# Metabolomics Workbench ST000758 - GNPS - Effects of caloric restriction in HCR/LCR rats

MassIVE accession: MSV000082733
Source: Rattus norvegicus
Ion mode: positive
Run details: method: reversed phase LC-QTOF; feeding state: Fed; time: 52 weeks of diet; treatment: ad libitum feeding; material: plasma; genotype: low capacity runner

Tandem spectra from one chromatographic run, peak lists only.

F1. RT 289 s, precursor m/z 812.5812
184.073 212
794.569 999
812.571 827

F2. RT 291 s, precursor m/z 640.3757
336.181 30
454.126 38
455.129 48
510.189 123
511.192 222
566.250 56
567.255 213
622.313 49
623.316 999

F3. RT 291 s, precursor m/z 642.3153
369.351 36
511.189 38
512.193 76
513.196 102
568.253 56
569.260 99
624.322 51
625.322 999

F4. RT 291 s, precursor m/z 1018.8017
369.352 999
501.393 127
518.422 160
621.323 36
1018.808 212

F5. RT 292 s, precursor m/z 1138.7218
565.249 53
621.310 999
638.336 559
1138.721 214

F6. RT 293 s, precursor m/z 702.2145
184.077 50
223.063 142
267.002 75
281.052 155
285.012 33
297.080 100
315.090 46
341.018 262
355.071 609
359.028 67
369.347 54
371.101 612
429.090 392
445.123 433
509.193 40
519.133 44
621.322 29
643.288 143
644.291 307
667.177 140
685.213 57
702.215 999

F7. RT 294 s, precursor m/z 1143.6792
523.376 143
643.292 871
1143.677 999

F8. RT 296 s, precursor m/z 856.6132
184.073 355
780.554 684
798.566 860
806.570 326
820.567 47
824.580 999
838.536 50
838.562 38
838.594 166

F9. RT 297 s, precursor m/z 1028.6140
149.024 36
391.285 312
565.248 76
621.310 999
638.336 343
1028.617 276

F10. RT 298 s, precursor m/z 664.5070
293.212 261
313.274 49
337.274 173
367.249 75
369.343 58
383.330 55
547.403 46
604.431 42
611.465 38
629.478 999
647.444 31
647.494 92

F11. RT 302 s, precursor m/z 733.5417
147.120 13
161.135 15
184.072 14
282.277 63
306.273 16
333.209 16
365.194 19
367.325 13
369.351 103
383.332 411
385.343 16
631.363 22
697.517 80
698.513 40
715.536 102
716.501 37
716.525 64
733.536 999

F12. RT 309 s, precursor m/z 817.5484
163.111 38
184.073 24
219.174 112
364.187 23
470.229 58
526.291 52
576.270 84
632.335 174
688.396 441
744.460 165
757.533 14
799.600 27
800.520 80
817.558 999

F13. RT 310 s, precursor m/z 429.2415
59.061 42
163.113 35
165.093 137
205.124 59
207.097 59
369.203 131
383.336 27
411.362 55
412.258 111
429.242 999

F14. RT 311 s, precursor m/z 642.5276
137.136 44
227.123 78
269.180 85
313.276 333
351.253 212
355.072 53
367.336 54
369.350 318
369.376 62
370.361 162
371.362 224
385.371 65
397.383 103
467.373 582
483.363 83
507.403 994
589.484 456
607.466 102
607.494 329
625.417 198
625.487 153
642.528 999

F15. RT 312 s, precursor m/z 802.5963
184.073 201
784.583 999
802.592 454

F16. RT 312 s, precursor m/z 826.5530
184.073 185
808.582 999

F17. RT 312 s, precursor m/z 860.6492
184.072 132
600.511 81
784.583 999
801.500 38
802.594 852
825.569 43
842.569 68

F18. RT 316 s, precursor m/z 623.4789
59.064 14
254.123 15
255.080 15
255.121 60
293.208 64
313.280 99
367.240 89
369.351 72
383.337 91
511.215 84
567.259 89
570.473 45
581.284 90
588.453 68
588.483 45
605.470 336
605.493 159
606.316 46
623.470 999

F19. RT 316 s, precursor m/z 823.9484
184.075 999
219.172 89
220.180 61
368.171 48
369.352 48
587.329 160
602.358 62
639.487 183
640.488 503
641.508 287
664.475 65
723.530 85
763.482 104
764.478 245
764.504 259
765.496 284
765.516 70
767.433 52
799.521 277
802.581 53
805.578 388
806.576 944

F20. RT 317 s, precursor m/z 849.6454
665.507 88
666.513 636
666.576 91
789.503 78
790.505 999

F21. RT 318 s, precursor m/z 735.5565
184.075 17
213.158 16
233.234 16
243.212 33
259.245 15
273.252 32
334.208 16
367.208 106
369.353 347
370.358 33
383.332 112
383.348 25
384.329 21
385.343 27
605.497 26
617.175 16
664.486 16
700.534 34
717.526 26
717.550 79
718.555 40
735.552 999

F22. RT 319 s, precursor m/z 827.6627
184.074 203
809.589 999

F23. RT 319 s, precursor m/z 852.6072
184.073 200
575.504 31
834.598 999
852.609 823

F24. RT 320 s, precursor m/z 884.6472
184.073 79
808.583 999
826.596 602
866.547 30
866.626 45
884.646 403

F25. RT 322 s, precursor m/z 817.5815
217.159 222
219.175 999
260.164 94
346.177 278
564.343 982
632.333 303
688.396 408
744.458 272
782.510 454
799.603 33

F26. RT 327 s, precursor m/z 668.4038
159.080 69
175.020 31
215.144 72
231.078 59
253.122 56
309.191 64
339.285 31
369.349 82
493.387 146
533.427 92
539.250 74
595.316 389
615.496 85
633.499 121
650.486 43
651.381 999
651.466 54
668.410 99

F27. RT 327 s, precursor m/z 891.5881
219.173 88
327.285 26
413.267 30
524.287 16
551.406 20
552.406 41
564.338 26
564.361 20
613.530 15
614.522 175
631.308 26
686.368 27
743.438 63
782.517 32
799.474 24
799.508 130
804.552 44
829.486 12
831.514 24
874.560 15
874.572 16
891.586 999

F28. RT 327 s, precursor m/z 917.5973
163.114 18
217.157 38
219.174 226
306.103 33
346.180 17
468.214 50
519.197 50
524.274 164
552.338 48
575.263 58
630.303 17
631.321 122
687.384 41
742.445 23
743.445 42
759.484 17
770.512 106
826.494 39
830.626 17
900.571 28
900.601 23
917.600 999

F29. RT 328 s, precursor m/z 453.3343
88.113 27
102.129 9
187.037 297
239.148 11
240.157 28
411.168 19
435.374 21
435.386 31
436.358 14
453.334 999

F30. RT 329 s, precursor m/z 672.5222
119.086 115
120.089 48
283.205 38
337.270 80
369.354 87
371.353 37
386.305 30
520.366 77
612.472 49
619.464 81
637.482 255
654.437 35
655.445 999

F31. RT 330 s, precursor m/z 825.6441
184.073 309
185.080 18
369.353 16
370.365 18
625.443 14
765.463 34
765.505 38
789.522 15
790.578 38
802.545 23
807.531 12
807.567 96
807.609 19
808.558 17
808.595 35
822.976 16
825.639 999

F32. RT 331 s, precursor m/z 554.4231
147.117 87
161.134 30
203.178 103
223.063 323
225.053 36
267.005 118
355.072 779
369.348 999
370.371 185
371.110 661
373.092 186
384.341 424
501.466 108
519.141 109
519.476 109
519.511 411
536.418 167

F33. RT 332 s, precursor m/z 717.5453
183.117 30
184.073 141
369.347 93
369.370 43
370.361 86
383.331 999
386.360 44
432.354 62
657.469 191
681.513 58
699.546 197
717.545 668

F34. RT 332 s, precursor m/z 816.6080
184.073 162
219.175 151
220.178 60
233.191 63
234.189 40
362.175 32
369.352 63
798.595 999
799.532 94

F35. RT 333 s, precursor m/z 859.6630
184.074 80
413.267 230
469.323 31
469.358 25
469.377 16
800.548 9
801.601 7
841.547 14
841.584 39
841.674 20
856.909 9
859.663 999

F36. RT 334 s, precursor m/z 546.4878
100.112 393
147.117 70
159.117 46
215.179 47
243.209 40
289.299 44
367.337 417
369.351 462
370.355 564
371.359 999
383.354 38
385.349 505
397.383 145
403.224 57
427.301 91
487.279 73
511.409 54
528.424 42
529.365 124
529.410 147
529.433 37
546.487 411

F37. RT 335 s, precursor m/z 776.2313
184.073 18
223.064 57
267.000 33
281.051 114
297.084 55
299.060 28
341.017 102
355.070 360
359.026 19
371.101 362
389.112 24
415.035 28
429.089 188
445.121 203
503.107 140
519.139 51
593.455 22
717.442 19
725.157 11
741.194 144
776.231 999

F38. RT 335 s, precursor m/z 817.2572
59.063 74
179.107 143
184.072 111
219.174 345
220.180 46
233.189 32
369.357 74
370.359 32
470.238 67
526.287 55
564.335 88
576.295 28
688.403 35
730.543 257
744.454 117
754.517 38
782.526 41
798.592 64
799.555 60
799.607 421
800.525 237
817.258 999

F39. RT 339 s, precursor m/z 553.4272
109.101 73
147.115 84
149.070 184
161.130 118
161.135 147
167.081 180
328.078 252
329.084 462
369.317 223
369.349 999
372.092 89
383.140 136
384.134 269
384.148 227
385.154 432
440.199 438
440.216 146
441.207 772
496.274 310
497.272 990
535.407 161
535.427 602

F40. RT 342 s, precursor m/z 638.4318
88.113 270
279.115 42
335.178 55
453.127 73
509.183 275
565.250 186
603.504 44
619.316 32
621.312 995
638.435 999

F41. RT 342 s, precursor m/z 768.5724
147.118 17
149.130 18
184.073 70
347.182 20
355.222 16
365.196 53
367.335 162
369.352 483
370.354 18
383.208 21
383.330 182
384.333 24
385.359 16
635.465 21
697.552 28
715.538 23
733.546 163
750.545 62
750.574 29
751.548 75
766.101 15
768.563 999

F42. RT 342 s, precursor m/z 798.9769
149.023 260
167.033 50
184.073 145
261.150 61
279.159 100
369.355 124
391.286 999
392.283 31
395.374 31
408.317 53
411.315 32
591.480 32
763.553 76
763.598 58
780.556 224
780.586 257

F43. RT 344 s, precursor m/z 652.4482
102.128 117
243.217 90
261.224 104
335.261 73
339.288 89
369.353 335
599.505 679
615.491 34
617.513 999
634.476 43
635.363 712
635.477 60
652.453 598

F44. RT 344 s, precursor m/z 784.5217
184.074 366
219.175 999
367.337 144
369.351 523
381.189 63
383.332 120
399.200 48
749.536 117
766.563 113
767.546 98

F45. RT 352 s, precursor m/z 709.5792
383.331 17
496.503 13
502.496 11
526.519 145
650.511 277
709.581 999

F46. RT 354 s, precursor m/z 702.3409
104.106 45
184.074 999
355.063 266
369.349 664
371.090 57
371.104 314
429.089 92
445.133 63
667.441 38
667.515 249

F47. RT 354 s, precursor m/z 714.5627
184.074 342
219.173 44
264.273 30
367.339 34
502.497 112
520.519 68
542.490 229
573.480 52
602.321 82
658.375 32
666.479 377
666.514 78
685.036 40
696.523 35
703.577 999
714.562 683

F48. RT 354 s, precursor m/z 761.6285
184.074 206
703.574 999
761.621 262

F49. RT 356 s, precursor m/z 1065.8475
184.072 182
621.460 48
627.536 80
666.471 130
675.458 42
675.493 43
703.573 770
704.577 50
714.545 26
725.555 514
725.601 26
726.540 42
782.602 52
1065.840 999

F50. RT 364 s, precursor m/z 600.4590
147.116 31
175.149 30
369.351 999
370.354 46
600.460 176

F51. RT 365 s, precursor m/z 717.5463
184.074 999
369.352 45
383.331 366
699.544 57
699.577 33

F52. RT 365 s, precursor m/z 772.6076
184.073 180
185.077 46
333.207 74
351.217 72
367.335 90
368.338 38
369.228 43
369.351 999
370.355 64
371.357 43
601.455 33
701.550 86
719.558 305
737.567 105
755.578 60

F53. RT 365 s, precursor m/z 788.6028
184.074 42
349.203 27
369.352 818
370.354 40
717.560 26
728.571 36
735.554 59
753.566 58
771.575 50
788.600 999

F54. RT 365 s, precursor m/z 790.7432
184.073 86
369.352 999
370.356 82
371.360 40
386.377 37
404.387 433
732.553 228
755.568 44

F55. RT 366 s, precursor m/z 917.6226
163.113 32
217.158 72
219.176 485
307.117 64
346.178 64
362.169 77
363.181 68
524.268 45
525.285 82
564.343 224
580.335 34
581.346 96
686.378 71
687.379 43
742.450 57
743.453 239
782.519 62
799.511 999

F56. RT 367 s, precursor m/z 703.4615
184.074 999
384.334 30
668.530 130
685.562 63

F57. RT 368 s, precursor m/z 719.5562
184.074 999
185.077 328
186.078 118
369.352 170
383.335 43
384.335 34
701.587 51

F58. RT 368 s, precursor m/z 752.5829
331.189 37
367.336 275
369.352 446
370.354 29
383.331 904
384.335 46
385.342 38
681.521 45
693.486 27
699.538 156
717.543 170
735.555 229
752.578 999

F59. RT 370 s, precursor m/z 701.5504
119.086 70
120.089 51
184.075 36
264.268 161
265.272 150
339.288 68
369.350 59
383.333 871
384.331 49
385.341 60
503.505 44
520.490 39
520.512 62
521.515 358
539.523 48
551.403 45
551.415 65
666.524 36
683.560 968
684.483 670
701.550 999

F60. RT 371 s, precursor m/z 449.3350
59.063 779
350.364 34
431.383 75
449.335 999
